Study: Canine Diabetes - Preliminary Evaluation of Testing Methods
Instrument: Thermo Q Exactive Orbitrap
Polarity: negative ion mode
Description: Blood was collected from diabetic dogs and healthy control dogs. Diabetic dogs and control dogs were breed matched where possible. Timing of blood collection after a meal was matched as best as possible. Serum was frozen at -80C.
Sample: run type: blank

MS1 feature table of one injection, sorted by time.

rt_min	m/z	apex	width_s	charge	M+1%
7.10	90.9801	3.5e4	22	-	-
7.11	157.0617	2.5e4	59	-	-
7.11	199.0069	3.9e4	24	-	-
7.11	89.0239	1.6e5	2	-	-
7.13	180.0414	7.7e4	72	-	-
7.13	194.0570	4.5e4	62	-	-
7.14	209.0679	2.5e4	51	-	-
7.18	120.0204	3.3e4	62	-	-
7.19	154.0622	3.9e4	77	-	-
7.21	89.0239	1.6e5	5	-	-
7.23	219.0875	5.3e4	3	-	-
7.24	113.0243	3.3e4	128	-	-
7.27	207.0515	3.1e4	76	-	-
7.28	107.0250	1.6e5	91	-	-
7.28	136.0516	1.5e5	82	-	-
7.28	116.0353	1.3e5	113	-	-
7.28	140.0466	9.6e4	81	-	-
7.28	124.0516	8.6e4	91	-	-
7.28	121.0408	7.2e4	56	-	-
7.28	119.0251	5.1e4	86	-	-
7.28	175.0622	4.2e4	54	-	-
7.28	162.0309	2.6e4	30	-	-
7.28	146.0360	2.5e4	40	-	-
7.28	108.0202	1.2e5	87	-	-
7.28	134.0361	8.3e4	80	-	-
7.28	95.0247	7.9e4	75	-	-
7.28	126.0309	7.3e4	82	-	-
7.28	124.0278	4.1e4	93	-	-
7.28	179.0573	4.0e4	51	-	-
7.28	131.0357	3.8e4	108	-	-
7.28	176.0464	3.0e4	41	-	-
7.28	167.0462	2.9e4	53	-	-
7.28	123.0564	2.8e4	85	-	-
7.28	237.0629	2.6e4	53	-	-
7.29	164.0466	7.1e4	83	-	-
7.29	116.9344	3.5e4	14	-	-
7.29	127.8974	3.0e4	8	-	-
7.29	150.0673	2.8e4	76	-	-
7.31	180.9234	3.7e4	19	-	-
7.31	182.9212	2.7e4	14	-	-
7.31	123.9021	1.5e5	19	-	-
7.31	138.8602	3.6e4	13	-	-
7.31	223.7981	2.7e4	6	-	-
7.32	114.9362	6.3e4	17	-	-
7.32	125.8999	1.0e5	18	-	-
7.34	89.0101	3.3e4	14	-	-
7.38	121.0520	2.9e4	80	-	-
7.40	178.0621	2.4e4	55	-	-
7.41	90.9795	3.1e4	7	-	-
7.42	149.0468	2.9e4	45	-	-
7.42	191.0574	2.8e4	44	-	-
7.46	148.0516	6.3e4	83	-	-
7.51	96.0088	7.3e4	28	-	-
7.51	163.0625	4.9e4	78	-	-
7.56	91.0296	3.3e4	17	-	-
7.61	193.0730	2.7e4	65	-	-
7.62	132.0568	2.6e4	55	-	-
7.66	72.9925	1.3e5	8	-	-
7.70	93.0073	9.5e4	57	-	-
7.70	154.9283	3.1e4	213	-	-
7.75	95.0247	6.2e4	10	-	-
7.77	226.9276	4.3e4	217	-	-
7.78	154.9742	6.0e4	225	-	-
7.78	90.9800	3.3e4	13	-	-
7.79	107.0361	5.2e4	105	-	-
7.79	91.0292	2.9e4	2	-	-
7.85	203.0927	2.5e4	5	-	-
7.85	230.9557	5.2e4	166	-	-
7.85	201.0770	2.8e4	15	-	-
7.85	159.0663	1.6e5	6	1	8
7.87	164.9570	1.2e5	320	-	-
7.87	90.9803	3.4e4	6	-	-
7.87	359.0981	2.6e4	3	-	-
7.92	137.0243	2.8e4	10	-	-
7.93	92.9276	6.3e4	84	-	-
7.97	349.0695	4.4e4	3	-	-
7.98	359.0983	4.3e4	3	-	-
8.00	98.0245	1.2e5	22	-	-
8.04	93.0074	9.6e4	17	-	-
8.04	97.0404	4.2e4	38	-	-
8.07	91.0296	2.6e4	18	-	-
8.07	94.9247	4.9e4	93	-	-
8.09	131.0714	5.0e4	47	-	-
8.11	156.8954	4.2e4	234	-	-
8.12	203.0926	3.4e4	5	-	-
8.15	92.9745	4.4e4	8	-	-
8.15	145.0870	6.4e4	15	-	-
8.17	90.9799	3.5e4	49	-	-
8.19	159.9794	2.8e4	260	-	-
8.20	154.8986	5.5e4	243	-	-
8.21	92.9276	6.5e4	13	-	-
8.23	186.1134	9.6e4	2	1	11
8.29	93.0074	9.9e4	6	-	-
8.33	94.9247	4.6e4	2	-	-
8.33	247.1185	9.7e4	3	1	13
8.35	92.9276	7.1e4	18	-	-
8.36	72.9925	4.5e4	27	-	-
8.38	90.9808	3.6e4	13	-	-
8.39	93.0074	8.9e4	2	-	-
8.40	304.9139	1.6e5	243	-	-
8.41	75.0082	7.2e4	212	-	-
8.41	93.0075	9.2e4	2	-	-
8.42	94.9247	4.9e4	4	-	-
8.44	92.9745	4.4e4	17	-	-
8.44	93.0075	9.6e4	2	-	-
8.45	98.0245	8.9e4	11	-	-
8.46	187.0976	5.4e4	9	-	-
8.47	294.8850	3.5e4	138	-	-
8.50	361.2231	1.4e5	5	1	21
8.50	96.9599	5.9e4	15	-	-
8.50	481.2655	5.9e4	3	1	23
8.50	471.2369	2.8e4	2	1	26
8.51	93.0075	9.1e4	3	-	-
8.52	91.0296	2.5e4	19	-	-
8.53	98.0244	8.1e4	1	-	-
8.55	121.0296	1.4e5	65	-	-
8.55	98.0245	8.8e4	8	-	-
8.56	93.0074	9.5e4	4	-	-
8.57	195.0638	1.6e5	3	1	8
8.57	257.0342	5.2e4	3	-	-
8.57	130.9656	3.1e4	254	-	-
8.57	263.0511	2.9e4	3	-	-
8.60	133.9680	8.4e4	109	-	-
8.61	93.0075	9.8e4	6	-	-
8.61	94.9247	4.8e4	11	-	-
8.62	175.0974	8.7e4	12	1	10
8.62	92.9276	7.3e4	9	-	-
8.69	481.2652	2.7e4	2	1	28
8.70	96.9599	5.5e4	14	-	-
8.70	93.0074	9.8e4	1	-	-
8.71	429.2104	5.4e4	3	1	16
8.72	98.0245	7.4e4	3	-	-
8.72	94.9247	5.0e4	10	-	-
8.73	217.1080	7.5e4	3	1	11
8.73	261.1341	5.0e4	2	1	8
8.74	187.0976	4.3e4	7	1	9
8.75	481.2653	6.2e4	2	1	29
8.75	471.2367	3.0e4	2	1	26
8.75	239.0536	4.3e4	7	-	-
8.76	93.0074	9.3e4	3	-	-
8.76	228.9938	8.2e4	23	-	-
8.77	127.0764	4.6e4	7	-	-
8.77	157.0870	4.4e4	17	-	-
8.78	92.9276	7.2e4	3	-	-
8.79	93.0074	9.6e4	3	-	-
8.80	98.0244	8.3e4	7	-	-
8.81	320.8862	5.6e4	236	-	-
8.82	305.1604	3.4e4	2	-	-
8.82	93.0074	9.8e4	3	-	-
8.83	310.9309	1.4e5	276	-	-
8.86	92.9276	6.5e4	6	-	-
8.86	200.1289	2.7e4	2	-	-
8.86	300.9020	4.9e4	226	-	-
8.86	90.9809	3.6e4	18	-	-
8.87	201.1132	8.2e4	3	1	12
8.87	259.1184	3.8e4	3	1	17
8.88	94.9247	5.6e4	13	-	-
8.88	176.9520	4.2e4	267	-	-
8.89	98.0245	7.5e4	4	-	-
8.89	243.9467	3.6e4	230	-	-
8.90	232.9146	1.1e5	256	-	-
8.90	372.9013	5.3e4	200	-	-
8.90	92.9745	4.1e4	7	-	-
8.92	92.9276	6.6e4	2	-	-
8.94	178.9489	1.2e5	289	-	-
8.95	93.0075	1.0e5	3	-	-
8.95	440.8888	2.6e4	207	-	-
8.96	98.0245	7.5e4	4	-	-
8.96	92.9276	6.5e4	2	-	-
8.97	234.9115	4.0e4	234	-	-
8.97	259.1184	3.2e4	3	-	-
8.98	93.0074	9.8e4	2	-	-
8.99	92.9276	6.7e4	3	-	-
8.99	92.9745	3.9e4	5	-	-
9.00	231.1237	6.2e4	2	1	12
9.00	185.0818	3.0e4	9	-	-
9.01	429.2105	6.7e4	5	1	25
9.01	397.1998	2.4e4	5	-	-
9.04	93.0074	9.2e4	1	-	-
9.04	92.9745	3.9e4	7	-	-
9.06	98.0245	7.1e4	4	-	-
9.07	149.0243	6.9e4	17	-	-
9.08	93.0075	9.6e4	2	-	-
9.14	98.0245	7.0e4	4	-	-
9.14	463.2551	3.2e4	5	1	28
9.14	93.0075	9.4e4	4	-	-
9.15	92.9276	6.7e4	11	-	-
9.16	93.0075	9.9e4	2	-	-
9.16	92.9745	4.3e4	7	-	-
9.17	113.0171	2.5e4	97	-	-
9.18	91.0296	3.0e4	26	-	-
9.21	252.1366	3.6e4	3	-	-
9.21	243.1235	1.5e5	2	1	13
9.21	253.1444	4.3e4	3	1	17
9.22	92.9276	6.6e4	3	-	-
9.22	287.0222	2.6e4	2	-	-
9.22	271.0499	1.4e5	2	1	14
9.22	277.0667	7.6e4	3	1	13
9.22	339.0372	3.7e4	3	-	-
9.22	125.0972	3.5e4	2	-	-
